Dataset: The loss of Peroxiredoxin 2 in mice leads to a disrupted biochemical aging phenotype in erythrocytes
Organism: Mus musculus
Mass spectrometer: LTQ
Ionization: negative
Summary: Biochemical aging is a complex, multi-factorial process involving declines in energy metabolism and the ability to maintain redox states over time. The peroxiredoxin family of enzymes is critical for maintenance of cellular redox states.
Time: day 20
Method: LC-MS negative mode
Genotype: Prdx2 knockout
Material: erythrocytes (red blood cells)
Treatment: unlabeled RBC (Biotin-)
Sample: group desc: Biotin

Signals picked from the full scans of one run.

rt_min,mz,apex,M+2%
5.27,731.4,1.1e4,-
5.27,219.3,6.0e3,-
5.27,765.4,5.1e3,-
5.27,554.4,5.0e3,-
5.27,308.3,3.3e3,-
5.27,752.4,2.3e3,-
5.27,599.0,1.6e3,-
5.28,744.3,9.8e3,-
5.28,307.2,8.1e3,-
5.28,437.9,4.9e3,-
5.28,232.2,3.3e3,-
5.28,286.3,9.8e3,-
5.28,221.1,9.6e3,-
5.28,467.3,8.6e3,-
5.28,534.4,8.0e3,-
5.28,561.6,7.9e3,-
5.28,378.2,7.2e3,-
5.28,761.7,7.0e3,-
5.28,160.1,7.0e3,-
5.28,208.2,6.4e3,-
5.28,126.0,6.4e3,-
5.28,194.3,5.8e3,-
5.28,231.1,4.1e3,-
5.28,672.3,3.1e3,-
5.29,153.1,1.4e4,-
5.29,503.4,1.4e4,-
5.29,411.3,1.4e4,-
5.29,362.3,1.0e4,-
5.29,499.3,9.4e3,-
5.29,245.2,6.2e3,-
5.29,492.5,5.8e3,-
5.29,526.6,5.0e3,-
5.29,220.4,4.9e3,-
5.29,304.3,4.6e3,-
5.29,515.2,4.6e3,-
5.29,142.1,4.2e3,-
5.29,705.8,3.5e3,-
5.29,748.5,2.8e3,-
5.29,843.4,2.5e3,-
5.30,134.2,1.4e4,-
5.30,379.2,1.3e4,-
5.30,161.1,1.3e4,-
5.30,569.2,1.3e4,-
5.30,271.3,1.2e4,-
5.30,108.1,1.1e4,-
5.30,776.0,1.1e4,-
5.30,480.9,1.0e4,-
5.30,364.3,9.8e3,-
5.30,496.7,9.8e3,-
5.30,234.2,8.9e3,-
5.30,306.1,8.4e3,-
5.30,117.2,8.3e3,-
5.30,677.3,7.4e3,-
5.30,500.2,7.3e3,-
5.30,209.2,6.7e3,-
5.30,118.1,6.5e3,-
5.30,136.2,5.9e3,-
5.30,604.4,5.8e3,-
5.30,605.5,5.3e3,-
5.30,139.2,5.2e3,-
5.30,196.3,2.7e3,-
5.30,268.3,1.4e4,-
5.30,544.9,1.4e4,-
5.30,463.0,1.2e4,-
5.30,795.2,1.2e4,-
5.30,547.6,1.1e4,-
5.30,374.8,1.0e4,-
5.30,389.9,8.8e3,-
5.30,520.2,8.5e3,-
5.30,287.2,8.3e3,-
5.30,182.3,8.0e3,-
5.30,609.1,6.3e3,-
5.30,415.4,6.2e3,-
5.30,788.4,5.9e3,-
5.30,722.5,5.3e3,-
5.30,495.5,4.5e3,-
5.30,100.2,4.0e3,-
5.30,154.3,3.7e3,-
5.30,434.4,3.7e3,-
5.30,709.1,3.4e3,-
5.30,617.0,3.2e3,-
5.30,868.3,3.0e3,-
5.30,885.4,2.7e3,-
5.31,360.3,1.4e4,-
5.31,275.2,1.1e4,-
5.31,335.1,8.0e3,-
5.31,388.2,7.5e3,-
5.31,344.2,6.8e3,-
5.31,491.5,6.5e3,-
5.31,138.2,6.2e3,-
5.31,402.3,6.0e3,-
5.31,563.6,5.4e3,-
5.31,479.3,4.8e3,-
5.32,414.1,8.2e3,-
5.32,370.3,7.6e3,-
5.32,429.5,7.3e3,-
5.32,198.2,6.5e3,-
5.32,264.3,5.7e3,-
5.32,847.9,3.9e3,-
5.32,539.5,3.7e3,-
5.32,641.4,3.7e3,-
5.32,780.9,3.6e3,-
5.32,793.8,1.4e4,-
5.32,158.4,9.2e3,-
5.32,355.3,8.2e3,-
5.32,504.2,7.8e3,-
5.32,488.7,7.3e3,-
5.32,454.8,7.1e3,-
5.32,525.1,3.1e3,-
5.32,686.4,2.4e3,-
5.32,693.9,2.3e3,-
5.33,266.3,9.5e3,-
5.33,448.4,7.9e3,-
5.33,489.5,7.7e3,-
5.33,841.9,4.5e3,-
5.33,487.8,3.7e3,-
5.34,356.7,9.3e3,-
5.34,527.6,6.4e3,-
5.34,237.3,5.5e3,-
5.34,758.6,4.6e3,-
5.34,550.2,4.1e3,-
5.34,424.5,1.2e4,-
5.34,397.3,1.2e4,-
5.34,452.1,1.1e4,-
5.34,542.3,1.0e4,-
5.34,573.4,9.0e3,-
5.34,464.5,8.4e3,-
5.34,643.8,7.2e3,-
5.34,688.9,6.7e3,-
5.34,357.4,6.4e3,-
5.34,567.4,6.4e3,-
5.34,535.8,5.9e3,-
5.34,432.2,5.5e3,-
5.34,538.0,4.9e3,-
5.34,703.3,4.3e3,-
5.34,631.3,3.7e3,-
5.34,757.6,2.9e3,-
5.34,660.2,1.7e3,-
5.35,205.2,1.3e4,-
5.35,363.5,1.2e4,-
5.35,599.7,1.1e4,-
5.35,554.1,1.1e4,-
5.35,376.4,1.1e4,-
5.35,365.2,1.0e4,-
5.35,570.9,9.9e3,-
5.35,773.6,8.4e3,-
5.35,393.3,8.3e3,-
5.35,247.4,8.2e3,-
5.35,290.1,7.9e3,-
5.35,790.6,7.5e3,-
5.35,377.4,7.4e3,-
5.35,888.0,7.3e3,-
5.35,578.5,7.0e3,-
5.35,577.2,6.9e3,-
5.35,533.3,6.9e3,-
5.35,713.4,6.9e3,-
5.35,613.2,6.1e3,-
5.35,407.7,6.0e3,-
5.35,564.3,5.7e3,-
5.35,628.9,5.5e3,-
5.35,681.3,5.4e3,-
5.35,837.3,5.4e3,-
5.35,597.4,5.2e3,-
5.35,207.0,5.2e3,-
5.35,380.7,4.9e3,-
5.35,642.5,4.7e3,-
5.35,603.8,3.5e3,-
5.36,296.5,9.1e3,-
5.36,221.3,8.3e3,-
5.36,169.2,7.9e3,-
5.36,857.6,7.4e3,-
5.36,894.6,7.2e3,-
5.36,453.7,6.7e3,-
5.36,587.6,6.6e3,-
5.36,562.5,6.5e3,-
5.36,202.2,5.2e3,-
5.36,819.3,5.2e3,-
5.36,556.9,3.6e3,-
5.36,796.1,3.5e3,-
5.36,702.6,3.3e3,-
5.36,219.3,1.2e4,-
5.36,217.2,1.2e4,-
5.36,653.5,1.1e4,-
5.36,638.4,6.2e3,-
5.36,366.3,6.1e3,-
5.36,503.8,5.2e3,-
5.36,246.3,4.6e3,-
5.36,736.6,3.9e3,-
5.36,586.4,3.6e3,-
5.36,849.7,3.0e3,-
5.36,776.1,2.7e3,-
5.37,425.3,1.4e4,-
5.37,566.4,9.6e3,-
5.37,516.5,6.9e3,-
5.37,675.3,5.4e3,-
5.37,486.4,4.8e3,-
5.37,674.0,4.7e3,-
5.37,655.4,4.3e3,-
5.37,537.0,2.9e3,-
5.37,110.2,2.2e3,-
